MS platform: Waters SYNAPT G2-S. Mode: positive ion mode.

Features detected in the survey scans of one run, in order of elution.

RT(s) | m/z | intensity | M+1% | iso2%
750 | 841.719 | 2.9e2 | - | -
750 | 552.633 | 2.6e2 | - | -
751 | 774.541 | 2.7e3 | 58 | 30
751 | 810.745 | 7.0e2 | - | -
751 | 782.596 | 6.5e2 | - | -
751 | 258.279 | 6.4e2 | - | -
751 | 871.707 | 5.5e2 | - | -
751 | 870.701 | 4.5e2 | - | -
751 | 817.675 | 4.4e2 | - | -
751 | 782.726 | 3.9e2 | - | -
751 | 791.573 | 3.5e2 | - | -
751 | 695.592 | 3.2e2 | - | -
751 | 175.133 | 3.0e2 | - | -
751 | 896.716 | 3.0e2 | - | -
751 | 867.694 | 2.5e2 | - | -
751 | 606.469 | 2.5e2 | - | -
752 | 688.483 | 9.9e2 | - | -
752 | 820.740 | 6.6e2 | - | -
752 | 476.405 | 4.5e2 | - | -
752 | 814.596 | 3.7e2 | - | -
752 | 742.616 | 3.3e2 | - | -
752 | 715.483 | 3.1e2 | - | -
752 | 761.598 | 3.1e2 | - | -
752 | 312.362 | 3.0e2 | - | -
752 | 743.522 | 3.0e2 | - | -
752 | 690.475 | 2.9e2 | - | -
752 | 594.456 | 2.8e2 | - | -
752 | 484.254 | 2.7e2 | - | -
753 | 489.290 | 5.7e2 | - | -
753 | 781.593 | 5.0e2 | - | -
753 | 790.650 | 3.9e2 | - | -
753 | 614.484 | 3.3e2 | - | -
753 | 820.559 | 3.2e2 | - | -
753 | 797.531 | 3.1e2 | - | -
753 | 673.499 | 3.0e2 | - | -
753 | 775.586 | 2.9e2 | - | -
754 | 601.435 | 5.0e2 | 41 | -
754 | 859.715 | 4.5e2 | - | -
754 | 899.776 | 3.5e2 | - | -
754 | 841.680 | 3.3e2 | - | -
754 | 902.805 | 2.8e2 | - | -
754 | 692.496 | 2.5e2 | - | -
755 | 816.588 | 3.4e3 | - | -
755 | 818.590 | 5.5e2 | - | -
755 | 649.484 | 4.6e2 | - | -
755 | 844.689 | 3.9e2 | - | -
755 | 217.105 | 3.2e2 | - | -
755 | 395.164 | 2.9e2 | - | -
755 | 231.252 | 2.6e2 | - | -
756 | 733.532 | 7.0e2 | - | -
756 | 705.505 | 6.6e2 | - | -
756 | 858.706 | 4.5e2 | - | -
756 | 583.403 | 4.3e2 | - | -
756 | 801.635 | 4.1e2 | - | -
756 | 790.588 | 3.2e2 | - | -
756 | 551.342 | 2.7e2 | - | -
757 | 780.591 | 8.9e2 | 79 | -
757 | 505.187 | 6.1e2 | - | -
757 | 594.369 | 3.8e2 | - | -
757 | 838.567 | 3.0e2 | - | -
757 | 668.546 | 2.7e2 | - | -
757 | 780.704 | 2.5e2 | - | -
757 | 121.040 | 2.5e2 | - | -
758 | 790.573 | 7.0e2 | 66 | -
758 | 645.459 | 6.2e2 | - | -
758 | 577.443 | 5.2e2 | - | -
758 | 827.623 | 3.6e2 | - | -
758 | 893.692 | 3.5e2 | - | -
758 | 875.698 | 2.9e2 | - | -
758 | 776.585 | 2.9e2 | - | -
758 | 363.310 | 2.7e2 | - | -
760 | 817.592 | 1.8e3 | - | -
760 | 441.296 | 1.3e3 | 24 | -
760 | 810.752 | 9.4e2 | - | -
760 | 815.643 | 8.0e2 | 52 | -
760 | 808.740 | 7.5e2 | - | -
760 | 836.765 | 6.8e2 | - | -
760 | 871.701 | 6.6e2 | - | -
760 | 738.566 | 6.1e2 | - | -
760 | 768.705 | 5.9e2 | - | -
760 | 633.503 | 5.8e2 | - | -
760 | 811.583 | 5.5e2 | - | -
760 | 523.470 | 5.3e2 | - | -
760 | 827.708 | 5.2e2 | - | -
760 | 628.551 | 5.1e2 | - | -
760 | 876.797 | 5.0e2 | - | -
760 | 902.816 | 4.8e2 | - | -
760 | 795.722 | 4.5e2 | - | -
760 | 900.803 | 4.5e2 | - | -
760 | 557.407 | 4.1e2 | - | -
760 | 862.786 | 4.1e2 | - | -
760 | 853.725 | 4.0e2 | - | -
760 | 783.600 | 3.8e2 | - | -
760 | 799.670 | 3.6e2 | - | -
760 | 830.723 | 3.6e2 | - | -
760 | 806.718 | 3.5e2 | - | -
760 | 754.691 | 3.5e2 | - | -
760 | 663.463 | 3.5e2 | - | -
760 | 706.504 | 3.4e2 | - | -
760 | 855.742 | 3.3e2 | - | -
760 | 468.387 | 3.1e2 | - | -
760 | 903.723 | 3.1e2 | - | -
760 | 865.676 | 2.9e2 | - | -
760 | 717.556 | 2.9e2 | - | -
760 | 907.262 | 2.9e2 | - | -
760 | 787.580 | 2.8e2 | - | -
760 | 743.617 | 2.8e2 | - | -
761 | 822.752 | 9.4e2 | - | -
761 | 848.767 | 6.9e2 | - | -
761 | 858.697 | 6.6e2 | - | -
761 | 825.773 | 6.1e2 | - | -
761 | 782.586 | 5.0e2 | - | -
761 | 510.325 | 4.8e2 | - | -
761 | 856.681 | 4.0e2 | - | -
761 | 144.982 | 3.3e2 | - | -
761 | 552.637 | 3.2e2 | - | -
761 | 683.508 | 3.0e2 | - | -
761 | 667.454 | 3.0e2 | - | -
761 | 825.693 | 2.5e2 | - | -
762 | 401.235 | 9.6e2 | - | -
762 | 649.479 | 8.8e2 | 34 | 34
762 | 429.242 | 6.9e2 | 39 | -
762 | 824.759 | 5.5e2 | - | -
762 | 539.377 | 5.0e2 | - | -
762 | 829.656 | 4.1e2 | - | -
762 | 720.513 | 3.8e2 | - | -
762 | 783.732 | 3.6e2 | - | -
762 | 351.140 | 3.5e2 | - | -
762 | 883.717 | 3.2e2 | - | -
762 | 846.688 | 3.0e2 | - | -
762 | 875.789 | 2.9e2 | - | -
762 | 847.705 | 2.8e2 | - | -
763 | 506.315 | 6.0e2 | - | -
763 | 790.640 | 5.6e2 | - | -
763 | 733.538 | 5.3e2 | - | -
763 | 601.429 | 4.6e2 | - | -
763 | 870.739 | 4.0e2 | - | -
763 | 696.581 | 3.8e2 | - | -
763 | 818.678 | 3.7e2 | - | -
763 | 714.585 | 3.5e2 | - | -
763 | 701.529 | 3.4e2 | - | -
763 | 215.127 | 3.3e2 | - | -
763 | 598.627 | 3.0e2 | - | -
763 | 379.192 | 3.0e2 | - | -
763 | 892.668 | 2.8e2 | - | -
763 | 703.533 | 2.8e2 | - | -
764 | 717.497 | 3.9e2 | - | -
764 | 698.586 | 3.2e2 | - | -
764 | 700.564 | 2.8e2 | - | -
764 | 489.277 | 2.6e2 | - | -
765 | 718.508 | 6.1e2 | - | -
765 | 645.463 | 4.6e2 | - | -
765 | 809.737 | 3.6e2 | - | -
765 | 577.327 | 3.5e2 | - | -
765 | 195.122 | 3.0e2 | - | -
765 | 773.658 | 2.7e2 | - | -
766 | 668.616 | 6.4e3 | 39 | 9
766 | 850.782 | 7.5e2 | 47 | -
766 | 621.361 | 4.3e2 | - | -
766 | 484.253 | 3.8e2 | - | -
766 | 820.647 | 3.4e2 | - | -
766 | 759.561 | 2.9e2 | - | -
766 | 577.516 | 2.8e2 | - | -
766 | 839.652 | 2.6e2 | - | -
767 | 857.692 | 6.4e2 | - | -
767 | 782.721 | 5.0e2 | - | -
767 | 815.701 | 3.9e2 | - | -
767 | 877.808 | 3.9e2 | - | -
767 | 778.577 | 3.5e2 | 75 | -
767 | 727.539 | 3.5e2 | - | -
767 | 921.721 | 3.1e2 | - | -
767 | 512.380 | 2.8e2 | - | -
767 | 788.625 | 2.7e2 | - | -
767 | 771.646 | 2.7e2 | - | -
767 | 795.611 | 2.5e2 | - | -
767 | 313.185 | 2.5e2 | - | -
768 | 824.767 | 7.6e2 | 34 | -
768 | 395.167 | 6.1e2 | - | -
768 | 776.535 | 4.1e2 | - | -
768 | 830.667 | 4.1e2 | - | -
768 | 822.740 | 4.1e2 | - | -
768 | 848.753 | 3.9e2 | - | -
768 | 719.511 | 3.4e2 | - | -
768 | 702.532 | 3.4e2 | - | -
768 | 535.469 | 3.3e2 | - | -
768 | 924.747 | 3.2e2 | - | -
768 | 1084.807 | 3.1e2 | 74 | -
768 | 906.257 | 3.1e2 | - | -
768 | 771.564 | 2.8e2 | - | -
769 | 819.603 | 3.6e3 | - | -
769 | 489.209 | 7.4e2 | - | -
769 | 843.673 | 6.5e2 | - | -
769 | 720.524 | 5.0e2 | - | -
769 | 439.193 | 5.0e2 | - | -
769 | 696.571 | 4.4e2 | - | -
769 | 468.389 | 4.3e2 | - | -
769 | 717.562 | 4.0e2 | - | -
769 | 733.511 | 4.0e2 | - | -
769 | 864.674 | 3.8e2 | - | -
769 | 706.508 | 3.5e2 | - | -
